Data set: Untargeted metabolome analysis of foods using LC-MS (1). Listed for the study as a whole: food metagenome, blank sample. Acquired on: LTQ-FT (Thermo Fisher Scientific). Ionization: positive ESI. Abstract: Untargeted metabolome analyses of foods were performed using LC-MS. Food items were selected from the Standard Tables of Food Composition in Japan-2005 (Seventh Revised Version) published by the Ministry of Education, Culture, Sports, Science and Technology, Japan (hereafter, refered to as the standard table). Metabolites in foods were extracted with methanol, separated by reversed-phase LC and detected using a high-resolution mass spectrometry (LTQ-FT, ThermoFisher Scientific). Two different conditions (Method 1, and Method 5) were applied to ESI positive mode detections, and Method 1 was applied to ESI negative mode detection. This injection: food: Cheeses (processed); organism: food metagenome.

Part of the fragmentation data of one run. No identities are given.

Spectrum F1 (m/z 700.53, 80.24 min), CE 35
364.366  100%; 337.407  17%; 682.475  12%; 683.436  10%; 575.530  4%; 362.409  3%; 559.280  2%

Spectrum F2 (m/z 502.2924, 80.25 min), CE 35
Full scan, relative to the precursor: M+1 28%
485.380  100%; 362.417  59%; 484.700  33%; 442.207  12%; 361.256  9%; 288.357  7%; 464.421  3%; 337.275  3%; 287.185  3%; 455.185  3%; 460.314  2%

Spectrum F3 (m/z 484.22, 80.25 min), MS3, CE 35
441.319  100%; 287.205  38%; 269.318  34%; 330.353  27%; 245.085  6%; 259.429  5%; 313.067  4%; 163.311  3%; 243.093  3%; 348.458  3%; 467.381  3%; 213.168  3%; 357.378  3%; 208.962  2%; 466.443  2%; 227.317  2%

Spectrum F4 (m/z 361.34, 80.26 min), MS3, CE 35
269.317  100%; 203.295  78%; 171.060  54%; 287.318  46%; 185.117  45%; 131.145  44%; 119.065  40%; 187.171  33%; 175.031  32%; 197.100  23%; 189.301  19%; 201.230  19%; 145.084  19%; 199.199  15%; 129.081  14%; 213.324  14%; 259.241  13%; 133.167  13%; 159.223  10%; 117.017  9%; 135.346  9%; 295.323  9%; 223.385  9%; 147.064  9%; 249.258  8%; 107.160  8%; 231.014  8%; 343.280  8%

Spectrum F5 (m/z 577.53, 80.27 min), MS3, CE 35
265.419  100%; 247.232  71%; 503.731  47%; 239.086  44%; 167.039  30%; 221.290  27%; 321.345  23%; 311.411  14%; 190.948  13%; 279.311  13%; 419.396  10%; 393.828  9%; 217.193  8%; 177.483  8%; 159.229  6%; 337.069  6%; 389.586  6%; 266.896  6%; 267.525  4%

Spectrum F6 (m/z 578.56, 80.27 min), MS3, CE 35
265.252  100%; 239.126  35%; 247.276  18%; 267.230  18%; 237.201  13%; 321.516  10%; 503.691  9%; 165.232  8%; 177.680  7%; 219.255  7%; 406.647  6%; 221.026  6%; 306.441  6%; 238.189  6%; 240.746  6%; 223.025  6%; 266.379  5%; 296.284  5%; 504.296  5%; 249.771  4%; 303.681  3%; 169.918  3%; 248.186  3%; 163.075  2%

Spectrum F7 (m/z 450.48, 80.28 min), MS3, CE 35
391.237  100%; 255.159  3%; 166.049  3%; 409.215  2%; 162.940  2%

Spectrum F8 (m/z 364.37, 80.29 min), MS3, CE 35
266.361  100%

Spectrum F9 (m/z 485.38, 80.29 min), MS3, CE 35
442.234  100%; 288.350  75%; 270.248  35%; 269.386  26%; 372.288  15%; 349.396  15%; 330.394  13%; 287.206  10%; 182.027  9%; 204.252  9%; 373.645  7%; 302.499  6%; 467.386  6%; 441.460  6%; 443.169  6%; 385.220  6%; 296.599  5%; 190.142  5%; 245.414  5%; 284.249  5%; 321.429  4%; 331.525  4%; 305.342  4%; 208.355  4%; 173.104  3%; 468.370  3%; 350.845  3%; 259.288  3%

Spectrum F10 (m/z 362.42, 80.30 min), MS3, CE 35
270.397  100%; 114.902  49%; 287.683  47%; 204.155  46%; 214.237  46%; 269.096  37%; 288.551  30%; 192.298  23%; 157.028  22%; 148.340  19%; 316.328  19%; 347.476  19%; 202.584  15%; 133.800  14%; 213.112  13%; 191.061  13%; 159.252  11%; 160.270  9%; 216.128  9%; 106.990  6%; 131.233  5%

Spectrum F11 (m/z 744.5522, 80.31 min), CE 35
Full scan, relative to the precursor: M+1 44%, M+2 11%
604.553  100%; 603.650  14%; 728.341  3%

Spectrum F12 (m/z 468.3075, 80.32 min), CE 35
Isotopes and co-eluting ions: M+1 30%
450.380  100%; 184.021  19%

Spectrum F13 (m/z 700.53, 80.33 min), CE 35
364.306  100%; 337.369  22%; 682.446  12%; 683.270  8%; 575.825  3%; 390.355  3%; 559.324  2%

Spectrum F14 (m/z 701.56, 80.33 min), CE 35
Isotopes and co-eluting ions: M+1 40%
364.376  100%; 365.383  88%; 267.203  24%; 683.662  21%; 576.581  17%; 338.325  17%; 569.217  13%; 314.066  10%; 616.109  8%; 357.186  8%; 599.311  8%; 266.177  8%; 560.484  6%; 477.401  6%; 326.291  4%; 291.991  4%; 624.296  4%; 343.338  4%; 658.527  3%; 534.427  2%

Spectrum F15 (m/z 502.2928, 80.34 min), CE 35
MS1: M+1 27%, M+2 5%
485.267  100%; 362.372  44%; 484.252  40%; 361.365  23%; 442.342  13%; 460.256  4%; 441.263  3%; 287.259  3%

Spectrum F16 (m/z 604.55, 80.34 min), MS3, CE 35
265.132  100%; 248.400  46%; 247.400  31%; 275.525  23%; 339.300  20%; 266.373  17%; 322.337  14%; 188.357  11%; 337.464  10%; 286.352  6%; 340.240  6%; 179.109  5%; 491.550  5%; 224.304  5%

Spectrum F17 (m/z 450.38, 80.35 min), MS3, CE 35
391.265  100%; 163.022  8%; 211.142  2%

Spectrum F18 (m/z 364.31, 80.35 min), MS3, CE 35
266.378  100%

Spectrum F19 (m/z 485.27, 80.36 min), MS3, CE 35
442.327  100%; 288.076  78%; 331.190  43%; 270.327  19%; 468.470  12%; 441.695  11%; 228.089  8%; 457.607  7%; 303.146  7%; 362.138  7%; 284.397  7%; 447.545  6%; 186.045  6%; 198.084  6%; 456.357  5%; 269.250  5%; 259.417  5%; 231.297  4%; 246.426  3%; 365.224  3%; 203.986  3%; 423.580  3%

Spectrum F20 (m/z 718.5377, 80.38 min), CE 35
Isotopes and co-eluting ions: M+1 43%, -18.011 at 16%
577.531  100%

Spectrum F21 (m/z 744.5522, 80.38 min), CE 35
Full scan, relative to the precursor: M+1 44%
604.716  100%; 603.866  26%

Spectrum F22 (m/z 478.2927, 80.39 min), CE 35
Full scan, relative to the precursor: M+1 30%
460.227  100%; 337.286  77%; 263.162  4%; 417.151  4%; 404.066  2%

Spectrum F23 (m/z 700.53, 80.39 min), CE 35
364.438  100%; 682.054  15%; 682.996  13%; 337.289  11%; 685.848  8%; 568.696  3%; 266.241  3%; 575.895  3%; 590.741  2%

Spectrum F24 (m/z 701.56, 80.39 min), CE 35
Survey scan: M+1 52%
364.310  100%; 365.372  39%; 683.581  21%; 337.329  20%; 682.709  9%; 266.239  7%; 338.365  6%; 684.363  5%; 314.326  2%; 390.174  2%

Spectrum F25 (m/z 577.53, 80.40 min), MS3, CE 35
265.241  100%; 239.219  21%; 321.534  20%; 503.753  19%; 221.232  15%; 247.103  11%; 191.116  7%; 257.036  7%; 237.247  6%; 166.979  5%; 323.146  4%; 170.930  3%; 419.500  3%; 279.393  2%

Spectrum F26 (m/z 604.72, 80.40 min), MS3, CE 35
265.380  100%; 266.049  40%; 248.300  23%; 512.839  17%; 418.525  16%; 247.324  15%; 256.302  9%; 322.299  8%; 530.484  7%; 251.113  7%; 338.551  6%; 547.053  5%

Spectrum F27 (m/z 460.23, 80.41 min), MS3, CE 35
263.235  100%; 306.437  69%; 245.142  40%; 417.205  38%; 154.789  26%; 271.212  18%; 443.671  13%; 442.535  11%; 203.325  10%; 276.929  10%; 337.589  10%; 375.342  6%; 426.881  5%; 205.139  5%; 361.934  4%; 431.305  4%

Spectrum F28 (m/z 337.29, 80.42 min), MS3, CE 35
161.181  100%; 263.239  71%; 163.142  53%; 245.189  52%; 319.323  50%; 164.901  47%; 167.119  44%; 135.026  42%; 122.626  39%; 133.104  34%; 221.306  28%; 191.297  27%; 147.147  27%; 119.137  26%; 179.317  25%; 187.176  24%; 189.059  22%; 235.304  22%; 184.935  20%; 106.967  19%; 175.257  18%; 155.390  18%; 151.105  18%; 241.361  15%; 181.216  15%; 173.045  13%; 219.247  12%; 171.039  11%

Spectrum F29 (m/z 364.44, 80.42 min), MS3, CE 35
266.337  100%

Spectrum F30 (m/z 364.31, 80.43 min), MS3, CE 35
266.418  100%; 267.187  4%; 285.034  2%

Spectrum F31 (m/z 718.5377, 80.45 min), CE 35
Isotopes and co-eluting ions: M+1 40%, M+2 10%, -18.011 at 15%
577.704  100%; 577.066  33%

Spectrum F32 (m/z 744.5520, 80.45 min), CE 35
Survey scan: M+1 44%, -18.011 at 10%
603.608  100%

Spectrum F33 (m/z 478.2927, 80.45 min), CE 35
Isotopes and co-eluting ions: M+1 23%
460.226  100%; 337.355  68%; 417.180  3%; 263.294  3%

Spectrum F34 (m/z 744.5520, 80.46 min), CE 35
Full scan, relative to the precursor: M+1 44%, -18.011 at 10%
604.596  100%; 603.696  19%

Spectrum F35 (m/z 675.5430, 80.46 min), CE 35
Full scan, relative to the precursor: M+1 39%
657.496  100%; 646.707  23%; 569.785  15%; 592.796  14%; 533.761  11%; 658.483  11%; 351.017  7%; 548.622  7%; 492.340  6%; 196.231  6%; 598.847  5%; 601.442  5%; 563.329  5%; 501.272  5%; 638.809  4%; 508.407  3%; 660.344  3%; 513.550  3%; 633.462  2%; 362.657  2%; 629.349  2%; 598.047  2%; 615.555  2%

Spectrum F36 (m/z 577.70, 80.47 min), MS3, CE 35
265.212  100%; 503.562  47%; 239.128  45%; 247.342  34%; 321.409  18%; 267.055  13%; 191.275  13%; 405.509  12%; 285.326  8%; 219.247  6%; 237.248  5%; 196.394  4%; 199.108  4%; 246.278  4%; 311.008  2%; 311.756  2%; 485.606  2%; 521.575  2%

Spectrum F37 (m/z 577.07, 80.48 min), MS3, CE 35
265.320  100%; 178.892  18%; 503.658  14%; 237.302  12%; 323.447  10%; 521.537  9%; 339.547  8%; 247.366  8%; 177.130  5%; 238.740  5%; 214.881  4%; 239.458  4%

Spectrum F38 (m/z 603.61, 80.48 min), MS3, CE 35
265.315  100%; 339.412  65%; 529.706  54%; 321.343  30%; 177.493  19%; 209.185  11%; 247.543  11%; 337.335  9%; 323.592  9%; 413.459  9%; 547.776  7%; 231.349  7%; 237.064  4%; 293.186  3%; 205.240  3%

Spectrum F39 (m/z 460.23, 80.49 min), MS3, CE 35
263.291  100%; 306.375  60%; 417.175  56%; 245.330  52%; 337.477  12%; 362.309  10%; 289.361  9%; 347.108  9%; 168.293  8%; 442.182  8%; 154.653  8%; 430.891  6%; 319.221  6%; 332.946  4%; 432.195  4%; 207.406  3%; 155.276  3%; 174.969  3%; 262.663  3%; 321.165  3%; 271.345  2%

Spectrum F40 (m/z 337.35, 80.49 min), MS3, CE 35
319.236  100%; 120.961  86%; 133.017  39%; 255.264  38%; 174.981  37%; 263.251  36%; 163.122  31%; 189.036  31%; 144.922  31%; 118.945  30%; 161.121  25%; 107.058  25%; 213.267  24%; 136.868  23%; 203.234  22%; 245.398  22%; 108.855  21%; 149.053  20%; 277.293  19%; 151.111  19%; 134.926  18%; 253.195  18%; 187.176  16%; 179.259  16%; 191.432  15%; 147.178  14%; 102.796  14%; 195.284  14%

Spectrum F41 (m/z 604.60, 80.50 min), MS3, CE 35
265.270  100%; 266.209  69%; 339.369  66%; 248.334  33%; 548.615  27%; 173.067  24%; 403.415  23%; 529.670  21%; 340.408  21%; 428.323  19%; 210.117  17%; 237.327  10%; 494.587  9%; 232.838  6%; 285.102  6%; 247.186  6%; 530.971  4%

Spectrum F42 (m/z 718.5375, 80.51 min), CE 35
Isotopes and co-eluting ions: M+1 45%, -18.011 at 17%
577.469  100%

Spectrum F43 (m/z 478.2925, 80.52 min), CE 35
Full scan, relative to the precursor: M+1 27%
460.216  100%; 417.246  4%; 263.231  3%

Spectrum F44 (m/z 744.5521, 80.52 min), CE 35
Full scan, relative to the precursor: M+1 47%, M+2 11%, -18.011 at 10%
603.534  100%

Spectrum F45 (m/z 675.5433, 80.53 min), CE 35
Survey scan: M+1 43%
657.455  100%; 590.097  23%; 272.096  11%; 253.826  8%; 256.021  8%; 210.907  7%; 444.170  7%; 397.703  6%; 491.259  5%; 598.723  5%; 362.062  5%; 416.909  5%; 644.412  5%; 534.753  5%; 528.487  5%; 447.210  4%; 507.616  3%; 232.223  2%; 660.440  2%; 439.213  2%

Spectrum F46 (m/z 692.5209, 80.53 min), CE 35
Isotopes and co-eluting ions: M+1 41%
551.507  100%

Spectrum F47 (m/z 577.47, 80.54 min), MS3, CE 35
265.246  100%; 239.010  62%; 267.012  17%; 303.354  15%; 285.502  14%; 164.980  14%; 205.098  14%; 321.248  13%; 503.638  12%; 236.973  12%; 247.327  11%; 176.981  11%; 313.245  10%; 339.572  8%; 549.487  7%; 405.651  6%; 235.253  5%; 334.574  5%; 209.413  5%; 333.427  4%; 265.878  4%; 295.403  4%; 297.343  4%; 337.468  3%; 190.310  3%; 459.462  2%

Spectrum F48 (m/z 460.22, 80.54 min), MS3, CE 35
263.270  100%; 417.166  62%; 306.464  26%; 245.260  24%; 442.278  17%; 348.459  10%; 154.943  9%; 277.398  6%; 337.453  4%; 321.067  4%; 443.439  4%; 206.889  4%; 173.069  3%; 322.925  3%; 335.274  3%; 253.141  3%; 132.895  3%; 160.912  3%

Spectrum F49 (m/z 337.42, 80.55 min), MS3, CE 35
319.387  100%; 175.171  98%; 149.080  55%; 263.411  47%; 177.065  37%; 135.025  33%; 163.097  31%; 133.082  30%; 121.046  30%; 273.383  28%; 245.268  26%; 164.980  22%; 157.324  21%; 231.029  20%; 161.397  17%; 259.270  17%; 235.235  17%; 205.013  17%; 207.281  16%; 147.192  16%; 187.217  16%; 301.162  16%; 215.218  15%; 213.011  15%; 104.838  15%; 145.095  14%; 123.067  14%; 203.308  13%

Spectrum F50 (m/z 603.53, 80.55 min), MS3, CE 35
265.223  100%; 529.480  25%; 339.323  18%; 321.486  17%; 219.215  16%; 247.376  11%; 207.479  11%; 547.204  8%; 301.501  7%; 223.263  7%; 341.654  6%; 511.650  6%; 307.546  5%; 244.337  5%; 373.843  4%; 493.335  3%; 237.342  2%

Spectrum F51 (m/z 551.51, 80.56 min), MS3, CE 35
267.309  100%; 239.114  63%; 297.684  41%; 285.297  37%; 211.246  21%; 329.100  21%; 231.162  20%
